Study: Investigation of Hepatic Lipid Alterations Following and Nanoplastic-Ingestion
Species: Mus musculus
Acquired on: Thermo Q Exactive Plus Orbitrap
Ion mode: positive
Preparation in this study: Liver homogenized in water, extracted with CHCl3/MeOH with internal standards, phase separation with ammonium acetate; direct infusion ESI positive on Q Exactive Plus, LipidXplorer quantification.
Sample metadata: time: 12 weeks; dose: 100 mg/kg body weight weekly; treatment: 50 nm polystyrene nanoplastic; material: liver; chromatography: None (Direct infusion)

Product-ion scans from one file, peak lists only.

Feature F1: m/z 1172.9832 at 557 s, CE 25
peak_mz=86.0970, y=82
peak_mz=95.0861, y=23
peak_mz=105.0703, y=21
peak_mz=125.0000, y=38
peak_mz=184.0734, y=1000
peak_mz=421.1281, y=25
peak_mz=468.1376, y=20
peak_mz=514.1423, y=20
peak_mz=560.1479, y=21
peak_mz=569.2023, y=24
peak_mz=570.2051, y=29
peak_mz=626.2676, y=26
peak_mz=758.5692, y=591
peak_mz=786.5997, y=24
peak_mz=951.5584, y=32
peak_mz=979.6257, y=22
peak_mz=1053.7017, y=24
peak_mz=1062.1748, y=22
peak_mz=1080.6897, y=25
peak_mz=1081.6941, y=255
peak_mz=1099.7037, y=23
peak_mz=1127.2428, y=41

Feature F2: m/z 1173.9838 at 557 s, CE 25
peak_mz=81.0706, y=27
peak_mz=86.0971, y=85
peak_mz=95.0861, y=27
peak_mz=105.0703, y=28
peak_mz=109.1016, y=25
peak_mz=125.0001, y=53
peak_mz=184.0734, y=1000
peak_mz=185.0767, y=73
peak_mz=553.3688, y=38
peak_mz=758.5695, y=272
peak_mz=759.5726, y=460
peak_mz=787.6049, y=24
peak_mz=1026.6365, y=22
peak_mz=1081.6956, y=23
peak_mz=1082.6974, y=116
peak_mz=1128.2186, y=35

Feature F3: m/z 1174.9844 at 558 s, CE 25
peak_mz=86.0971, y=88
peak_mz=95.0860, y=25
peak_mz=109.1016, y=22
peak_mz=125.0001, y=42
peak_mz=143.0162, y=28
peak_mz=184.0734, y=1000
peak_mz=185.0767, y=49
peak_mz=758.5697, y=39
peak_mz=759.5729, y=100
peak_mz=760.5844, y=492
peak_mz=999.6118, y=22
peak_mz=1064.1793, y=44
peak_mz=1064.6814, y=51
peak_mz=1083.6981, y=20
peak_mz=1129.2489, y=33
peak_mz=1129.7521, y=48

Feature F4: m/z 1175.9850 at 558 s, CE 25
peak_mz=86.0971, y=88
peak_mz=95.0861, y=34
peak_mz=109.1015, y=28
peak_mz=125.0001, y=54
peak_mz=143.0163, y=33
peak_mz=184.0734, y=1000
peak_mz=185.0767, y=88
peak_mz=407.2399, y=32
peak_mz=759.5727, y=37
peak_mz=760.5843, y=208
peak_mz=761.5884, y=353
peak_mz=933.4807, y=32
peak_mz=989.5442, y=52
peak_mz=1045.6038, y=33
peak_mz=1063.6162, y=43
peak_mz=1065.1316, y=31
peak_mz=1065.1801, y=69
peak_mz=1065.6859, y=30
peak_mz=1079.1650, y=31
peak_mz=1079.6680, y=28
peak_mz=1119.6799, y=57
peak_mz=1130.2542, y=82

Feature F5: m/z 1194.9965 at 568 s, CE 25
peak_mz=143.0161, y=33
peak_mz=163.1116, y=24
peak_mz=219.1741, y=50
peak_mz=383.1402, y=72
peak_mz=439.2029, y=260
peak_mz=495.2655, y=496
peak_mz=515.4124, y=30
peak_mz=532.4390, y=23
peak_mz=551.3281, y=233
peak_mz=563.2271, y=56
peak_mz=607.3904, y=367
peak_mz=619.2896, y=30
peak_mz=663.4529, y=1000
peak_mz=675.3521, y=28
peak_mz=680.4793, y=147
peak_mz=731.4146, y=28

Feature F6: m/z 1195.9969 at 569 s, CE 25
peak_mz=143.0161, y=55
peak_mz=163.1116, y=40
peak_mz=219.1742, y=80
peak_mz=383.1404, y=99
peak_mz=384.1436, y=41
peak_mz=439.2030, y=329
peak_mz=440.2063, y=171
peak_mz=495.2657, y=550
peak_mz=496.2690, y=386
peak_mz=551.3283, y=229
peak_mz=552.3317, y=200
peak_mz=563.2273, y=71
peak_mz=564.2306, y=51
peak_mz=607.3906, y=331
peak_mz=608.3940, y=357
peak_mz=619.2897, y=28
peak_mz=620.2932, y=30
peak_mz=663.4531, y=769
peak_mz=664.4564, y=1000
peak_mz=680.4797, y=102
peak_mz=681.4829, y=141
peak_mz=732.4181, y=34

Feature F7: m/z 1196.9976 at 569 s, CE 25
peak_mz=143.0161, y=83
peak_mz=184.0733, y=588
peak_mz=219.1743, y=68
peak_mz=383.1403, y=91
peak_mz=439.2031, y=291
peak_mz=440.2065, y=229
peak_mz=495.2656, y=491
peak_mz=496.2689, y=464
peak_mz=497.2720, y=166
peak_mz=551.3283, y=223
peak_mz=552.3318, y=235
peak_mz=553.3350, y=106
peak_mz=607.3909, y=309
peak_mz=608.3942, y=402
peak_mz=609.3975, y=231
peak_mz=663.4532, y=682
peak_mz=664.4565, y=1000
peak_mz=665.4598, y=714
peak_mz=680.4797, y=99
peak_mz=681.4833, y=143
peak_mz=682.4865, y=96
peak_mz=782.5687, y=338

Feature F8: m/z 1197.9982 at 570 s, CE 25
peak_mz=86.0971, y=92
peak_mz=184.0734, y=1000
peak_mz=439.2033, y=214
peak_mz=440.2067, y=193
peak_mz=441.2095, y=101
peak_mz=495.2657, y=335
peak_mz=496.2692, y=426
peak_mz=497.2724, y=210
peak_mz=535.3243, y=116
peak_mz=551.3286, y=121
peak_mz=552.3319, y=213
peak_mz=553.3353, y=125
peak_mz=607.3911, y=167
peak_mz=608.3945, y=314
peak_mz=609.3976, y=220
peak_mz=663.4536, y=359
peak_mz=664.4569, y=773
peak_mz=665.4601, y=608
peak_mz=666.4634, y=275
peak_mz=681.4835, y=113
peak_mz=782.5693, y=234
peak_mz=783.5726, y=411

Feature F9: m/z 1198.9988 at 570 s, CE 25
peak_mz=86.0971, y=103
peak_mz=184.0734, y=1000
peak_mz=496.2692, y=109
peak_mz=608.3945, y=78
peak_mz=663.4538, y=71
peak_mz=664.4572, y=186
peak_mz=665.4603, y=200
peak_mz=666.4636, y=96
peak_mz=783.5731, y=119
peak_mz=784.5840, y=401
peak_mz=1094.3635, y=82
peak_mz=1094.7001, y=143
peak_mz=1095.0363, y=106
peak_mz=1116.7106, y=74
peak_mz=1124.7305, y=74
peak_mz=1125.0664, y=92
peak_mz=1125.4019, y=99
peak_mz=1138.0792, y=130
peak_mz=1138.4163, y=86
peak_mz=1168.1108, y=89
peak_mz=1168.4449, y=127
peak_mz=1168.7814, y=92

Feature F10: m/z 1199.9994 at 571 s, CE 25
peak_mz=184.0734, y=121
peak_mz=537.3950, y=1000
peak_mz=685.4354, y=274
peak_mz=784.5833, y=27
peak_mz=785.5879, y=38
peak_mz=1095.3710, y=22
peak_mz=1095.7100, y=27
peak_mz=1096.0453, y=23
peak_mz=1117.2128, y=21
peak_mz=1138.7524, y=21
peak_mz=1139.0901, y=23

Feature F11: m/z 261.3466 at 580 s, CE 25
peak_mz=57.0707, y=409
peak_mz=201.1273, y=1000

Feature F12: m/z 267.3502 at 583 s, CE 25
peak_mz=57.0708, y=36
peak_mz=98.9846, y=1000
peak_mz=113.0600, y=24
peak_mz=116.9950, y=46
peak_mz=119.0494, y=322
peak_mz=121.0650, y=30
peak_mz=155.0467, y=91
peak_mz=211.1093, y=30

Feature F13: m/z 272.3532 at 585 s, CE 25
peak_mz=57.0708, y=36
peak_mz=58.0660, y=28
peak_mz=71.0863, y=24
peak_mz=86.0606, y=49
peak_mz=87.0446, y=50
peak_mz=100.0761, y=119
peak_mz=119.0858, y=27
peak_mz=212.2372, y=69
peak_mz=254.2476, y=1000

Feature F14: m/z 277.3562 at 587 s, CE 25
peak_mz=57.0708, y=319
peak_mz=157.0496, y=121
peak_mz=159.1168, y=70
peak_mz=161.0961, y=214
peak_mz=165.0547, y=143
peak_mz=175.1117, y=84
peak_mz=179.1067, y=99
peak_mz=183.1169, y=81
peak_mz=203.1066, y=155
peak_mz=219.1380, y=55
peak_mz=221.1171, y=1000
peak_mz=235.1692, y=365

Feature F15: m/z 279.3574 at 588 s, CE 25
peak_mz=57.0708, y=151
peak_mz=149.0234, y=1000
peak_mz=167.0339, y=28
peak_mz=205.0859, y=48

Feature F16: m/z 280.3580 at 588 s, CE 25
peak_mz=57.0708, y=202
peak_mz=58.0741, y=70
peak_mz=81.0705, y=22
peak_mz=95.0860, y=23
peak_mz=101.0602, y=43
peak_mz=119.0494, y=30
peak_mz=149.0234, y=1000
peak_mz=150.0267, y=974
peak_mz=163.1117, y=32
peak_mz=167.0340, y=29
peak_mz=168.0372, y=36
peak_mz=205.0859, y=26
peak_mz=206.0892, y=73
peak_mz=245.2264, y=20

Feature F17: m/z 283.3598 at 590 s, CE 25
peak_mz=89.0603, y=1000
peak_mz=107.0706, y=38
peak_mz=133.0860, y=608
peak_mz=177.1121, y=191
peak_mz=195.1227, y=34
peak_mz=239.1487, y=38

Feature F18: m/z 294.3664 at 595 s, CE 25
peak_mz=57.0708, y=160
peak_mz=161.0961, y=261
peak_mz=165.0547, y=75
peak_mz=175.1118, y=41
peak_mz=179.1067, y=32
peak_mz=203.1066, y=330
peak_mz=221.1172, y=1000
peak_mz=277.1798, y=167

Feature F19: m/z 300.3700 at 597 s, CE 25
peak_mz=89.0603, y=588
peak_mz=133.0860, y=389
peak_mz=177.1122, y=168
peak_mz=195.1227, y=30
peak_mz=239.1488, y=30
peak_mz=282.2790, y=30
peak_mz=283.1751, y=1000

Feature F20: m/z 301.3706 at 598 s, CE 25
peak_mz=57.0708, y=41
peak_mz=59.0613, y=29
peak_mz=71.0863, y=38
peak_mz=85.1018, y=25
peak_mz=89.0603, y=415
peak_mz=90.0636, y=192
peak_mz=105.0009, y=91
peak_mz=107.0707, y=21
peak_mz=133.0860, y=218
peak_mz=134.0894, y=189
peak_mz=177.1122, y=58
peak_mz=178.1155, y=102
peak_mz=240.1521, y=22
peak_mz=283.1751, y=35
peak_mz=283.2823, y=44
peak_mz=284.1785, y=1000

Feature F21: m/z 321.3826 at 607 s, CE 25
peak_mz=303.2315, y=1000

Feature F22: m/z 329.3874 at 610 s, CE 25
peak_mz=55.0187, y=641
peak_mz=57.0707, y=31
peak_mz=71.0863, y=25
peak_mz=73.0291, y=40
peak_mz=89.0061, y=249
peak_mz=98.9846, y=21
peak_mz=115.0215, y=239
peak_mz=143.0161, y=1000
peak_mz=161.0266, y=53

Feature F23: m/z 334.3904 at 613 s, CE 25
peak_mz=57.0708, y=790
peak_mz=59.0613, y=811
peak_mz=71.0863, y=552
peak_mz=81.0706, y=727
peak_mz=83.0862, y=543
peak_mz=85.1019, y=443
peak_mz=87.0447, y=718
peak_mz=89.0603, y=708
peak_mz=91.0549, y=531
peak_mz=92.0582, y=473
peak_mz=95.0861, y=823
peak_mz=97.0653, y=541
peak_mz=101.0602, y=443
peak_mz=109.1016, y=687
peak_mz=121.1015, y=428
peak_mz=123.1171, y=546
peak_mz=225.0605, y=490
peak_mz=271.2058, y=445
peak_mz=299.1490, y=637
peak_mz=317.1597, y=552
peak_mz=317.1963, y=1000
peak_mz=317.2107, y=459

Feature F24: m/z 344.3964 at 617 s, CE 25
peak_mz=89.0603, y=631
peak_mz=133.0860, y=470
peak_mz=177.1122, y=148
peak_mz=221.1382, y=28
peak_mz=239.1488, y=31
peak_mz=283.1750, y=28
peak_mz=327.2011, y=1000

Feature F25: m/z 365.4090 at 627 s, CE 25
peak_mz=59.0613, y=1000

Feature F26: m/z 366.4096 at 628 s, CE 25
peak_mz=57.0708, y=703
peak_mz=59.0612, y=1000
peak_mz=69.0706, y=519
peak_mz=71.0863, y=447
peak_mz=81.0706, y=408
peak_mz=83.0862, y=545
peak_mz=89.0603, y=866
peak_mz=95.0860, y=703
peak_mz=97.1016, y=521
peak_mz=100.1126, y=609
peak_mz=109.1015, y=468
peak_mz=133.0860, y=530
peak_mz=199.1328, y=916
peak_mz=331.3357, y=489
peak_mz=349.2949, y=646
peak_mz=349.3462, y=836

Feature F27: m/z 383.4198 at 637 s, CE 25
peak_mz=57.0710, y=125
peak_mz=59.0615, y=124
peak_mz=81.0708, y=23
peak_mz=89.0606, y=35
peak_mz=95.0864, y=22
peak_mz=109.1016, y=43
peak_mz=161.0598, y=29
peak_mz=163.0753, y=58
peak_mz=181.0495, y=92
peak_mz=197.0267, y=26
peak_mz=207.0652, y=46
peak_mz=209.0808, y=57
peak_mz=233.0362, y=39
peak_mz=235.0601, y=40
peak_mz=253.0705, y=116
peak_mz=271.1537, y=24
peak_mz=301.2111, y=31
peak_mz=309.1333, y=46
peak_mz=323.2256, y=22
peak_mz=327.0779, y=1000
peak_mz=341.2361, y=108
peak_mz=359.2467, y=38

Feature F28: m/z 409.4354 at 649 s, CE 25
peak_mz=59.0613, y=1000

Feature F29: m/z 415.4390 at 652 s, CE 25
peak_mz=89.0603, y=47
peak_mz=119.0858, y=1000
peak_mz=133.0860, y=28
peak_mz=135.0805, y=55

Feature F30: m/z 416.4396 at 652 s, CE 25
peak_mz=59.0612, y=21
peak_mz=89.0603, y=69
peak_mz=119.0858, y=1000
peak_mz=120.0891, y=584
peak_mz=133.0859, y=41
peak_mz=135.0804, y=65
peak_mz=136.0838, y=36
